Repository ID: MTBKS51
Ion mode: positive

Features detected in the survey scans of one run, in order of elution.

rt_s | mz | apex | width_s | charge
871 | 377.326 | 3.9e1 | 8 | -
872 | 396.339 | 4.6e1 | 10 | -
872 | 494.466 | 3.5e1 | 7 | -
872 | 426.412 | 3.5e1 | 10 | -
872 | 527.430 | 4.0e1 | 6 | -
872 | 506.476 | 3.4e1 | 5 | -
872 | 399.309 | 3.2e1 | 9 | -
873 | 442.443 | 3.1e1 | 15 | -
873 | 141.986 | 8.1e1 | 11 | -
873 | 422.377 | 4.1e1 | 19 | -
873 | 423.353 | 3.5e1 | 9 | -
874 | 410.356 | 7.5e1 | 9 | -
874 | 454.373 | 4.8e1 | 3 | -
874 | 468.455 | 4.6e1 | 6 | 1
874 | 479.439 | 3.9e1 | 8 | -
874 | 550.521 | 3.6e1 | 4 | -
875 | 478.444 | 5.7e1 | 5 | -
875 | 408.362 | 5.0e1 | 5 | -
875 | 556.459 | 4.6e1 | 7 | -
875 | 506.466 | 4.2e1 | 13 | -
875 | 424.378 | 6.2e1 | 5 | -
875 | 476.426 | 5.9e1 | 12 | -
875 | 475.411 | 4.9e1 | 11 | -
875 | 485.383 | 3.3e1 | 6 | -
875 | 439.394 | 3.1e1 | 6 | -
876 | 491.440 | 3.9e1 | 7 | -
876 | 548.512 | 3.4e1 | 4 | -
876 | 502.431 | 3.3e1 | 6 | -
876 | 467.450 | 3.1e1 | 2 | -
876 | 614.491 | 1.0e2 | 7 | -
876 | 528.416 | 8.7e1 | 14 | -
877 | 528.425 | 8.6e1 | 6 | -
877 | 512.423 | 4.6e1 | 5 | -
877 | 498.402 | 5.8e1 | 20 | -
877 | 674.482 | 4.7e1 | 7 | -
877 | 494.473 | 4.5e1 | 8 | -
877 | 454.443 | 4.4e1 | 4 | -
878 | 284.912 | 5.0e1 | 16 | -
878 | 571.474 | 4.7e1 | 12 | -
878 | 628.510 | 4.4e1 | 10 | -
878 | 536.516 | 3.6e1 | 3 | -
878 | 488.412 | 3.6e1 | 4 | -
878 | 514.443 | 3.1e1 | 5 | -
878 | 440.361 | 7.8e1 | 7 | -
879 | 454.373 | 6.2e1 | 4 | -
879 | 529.443 | 5.9e1 | 6 | -
879 | 540.454 | 4.5e1 | 4 | -
879 | 790.595 | 3.9e1 | 6 | -
879 | 380.327 | 3.8e1 | 7 | -
879 | 703.536 | 3.2e1 | 4 | -
879 | 482.416 | 9.3e1 | 3 | -
879 | 466.434 | 8.9e1 | 8 | -
879 | 464.423 | 7.3e1 | 14 | -
879 | 584.476 | 4.9e1 | 14 | -
879 | 142.995 | 3.9e1 | 3 | -
880 | 540.443 | 5.5e1 | 7 | -
880 | 532.483 | 3.4e1 | 8 | -
880 | 637.307 | 1.0e2 | 5 | -
880 | 658.520 | 8.0e1 | 8 | 1
880 | 151.953 | 3.1e1 | 7 | -
881 | 478.433 | 7.6e1 | 5 | -
881 | 504.462 | 4.6e1 | 8 | -
881 | 142.992 | 4.2e1 | 14 | -
881 | 615.500 | 4.2e1 | 3 | -
881 | 141.960 | 4.0e1 | 15 | -
881 | 436.387 | 3.4e1 | 3 | -
881 | 550.535 | 3.3e1 | 3 | -
882 | 512.412 | 5.2e1 | 5 | -
882 | 443.345 | 3.6e1 | 6 | -
882 | 410.359 | 7.4e1 | 9 | -
882 | 408.363 | 5.4e1 | 9 | -
882 | 477.424 | 3.9e1 | 15 | -
882 | 165.992 | 3.8e1 | 14 | -
882 | 428.422 | 3.1e1 | 5 | -
883 | 526.440 | 9.7e1 | 15 | -
883 | 450.401 | 4.6e1 | 6 | -
883 | 488.429 | 3.8e1 | 3 | -
883 | 654.339 | 3.4e1 | 6 | -
883 | 469.323 | 3.4e1 | 8 | -
883 | 580.570 | 3.3e1 | 4 | -
883 | 335.275 | 4.2e1 | 4 | -
883 | 145.957 | 4.0e1 | 16 | -
883 | 516.458 | 3.3e1 | 10 | -
883 | 499.405 | 3.1e1 | 12 | -
884 | 628.507 | 4.4e1 | 10 | -
884 | 527.433 | 4.1e1 | 3 | -
884 | 522.503 | 3.7e1 | 6 | -
884 | 257.273 | 3.3e1 | 4 | -
884 | 113.017 | 5.6e1 | 46 | -
884 | 366.324 | 5.4e1 | 27 | -
884 | 578.569 | 3.5e1 | 8 | -
885 | 440.358 | 7.1e1 | 3 | -
885 | 492.449 | 6.9e1 | 7 | -
885 | 380.335 | 3.7e1 | 3 | -
885 | 401.287 | 3.7e1 | 4 | -
885 | 538.529 | 3.9e1 | 4 | -
885 | 790.593 | 3.6e1 | 7 | -
885 | 524.512 | 3.4e1 | 3 | -
886 | 450.414 | 4.7e1 | 11 | -
886 | 481.466 | 3.7e1 | 6 | -
